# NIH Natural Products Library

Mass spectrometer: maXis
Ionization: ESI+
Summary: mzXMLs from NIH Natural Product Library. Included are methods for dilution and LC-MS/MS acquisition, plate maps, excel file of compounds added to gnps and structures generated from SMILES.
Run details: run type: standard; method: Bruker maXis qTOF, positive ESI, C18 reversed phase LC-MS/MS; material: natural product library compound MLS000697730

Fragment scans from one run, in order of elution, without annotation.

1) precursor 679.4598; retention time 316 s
<productMz>679.459 476.481 410.221 396.451 387.232 374.912 324.031 287.878 271.074 228.138 226.952 190.148 139.075 124.079</productMz>
<y>100 2 2 2 2 2 2 2 2 2 2 2 3 2</y>

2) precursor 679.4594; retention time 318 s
<productMz>679.457 677.531 677.039 676.443 675.889 650.829 571.133 537.109 520.881 502.197 480.221 458.223 305.136 225.195</productMz>
<y>100 4 5 5 4 4 4 4 5 4 4 4 5 5</y>

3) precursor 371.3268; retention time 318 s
<productMz>360.248 334.872 294.085 271.205 269.266 268.262 253.141 247.098 239.800 237.963 228.953 154.021 150.934 95.041</productMz>
<y>7 10 9 8 14 100 9 7 7 9 9 7 9 10</y>

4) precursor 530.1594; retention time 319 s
<productMz>273.101 271.086 262.985 248.101 242.112 241.104 160.088 159.084 158.020 156.064 145.101 128.068 120.083 120.061</productMz>
<y>20 58 20 21 33 21 100 25 37 18 18 18 18 19</y>

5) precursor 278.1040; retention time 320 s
<productMz>197.029 193.032 185.069 172.026 167.975 158.026 156.045 152.029 151.017 150.846 137.029 129.027 128.005 117.066</productMz>
<y>79 83 84 75 73 78 100 78 75 75 78 75 78 78</y>

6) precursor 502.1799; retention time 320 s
<productMz>502.180 461.290 447.114 446.116 402.152 327.076 275.021 247.098 191.041 173.075 160.034 158.017 128.068 116.998</productMz>
<y>96 25 42 48 24 29 29 36 24 28 88 100 48 28</y>

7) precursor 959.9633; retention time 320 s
<productMz>504.189 503.184 502.181 481.195 480.200 473.194 459.224 458.220 446.159 402.155 271.095 247.098 160.031 107.053</productMz>
<y>9 32 100 7 23 6 7 12 6 9 7 5 15 5</y>

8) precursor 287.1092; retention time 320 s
<productMz>247.097 223.056 182.033 173.101 173.028 165.049 161.037 158.024 154.014 152.039 147.041 138.035 129.027 123.999</productMz>
<y>72 52 50 78 50 51 54 50 55 100 80 58 50 53</y>

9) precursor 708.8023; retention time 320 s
<productMz>514.173 496.170 482.204 481.204 480.199 459.114 458.216 458.112 403.160 402.156 259.099 247.097 180.056 156.063</productMz>
<y>9 8 8 30 100 6 8 10 7 16 6 11 7 9</y>

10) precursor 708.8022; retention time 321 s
<productMz>514.185 482.200 481.202 480.199 459.226 458.217 458.114 403.158 402.156 383.144 259.100 247.095 156.067 116.074</productMz>
<y>9 16 32 100 11 9 10 9 16 8 7 9 8 7</y>

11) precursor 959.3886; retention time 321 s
<productMz>880.711 503.184 502.184 502.098 493.174 481.201 480.199 458.219 446.123 402.158 385.081 272.091 247.102 127.106</productMz>
<y>10 69 100 10 10 17 49 18 27 13 10 10 10 10</y>

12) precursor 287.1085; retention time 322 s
<productMz>265.000 217.012 213.038 191.034 180.984 175.073 163.034 161.029 159.044 156.023 152.028 139.023 138.028 113.004</productMz>
<y>53 53 51 96 100 63 51 51 53 55 88 53 51 51</y>
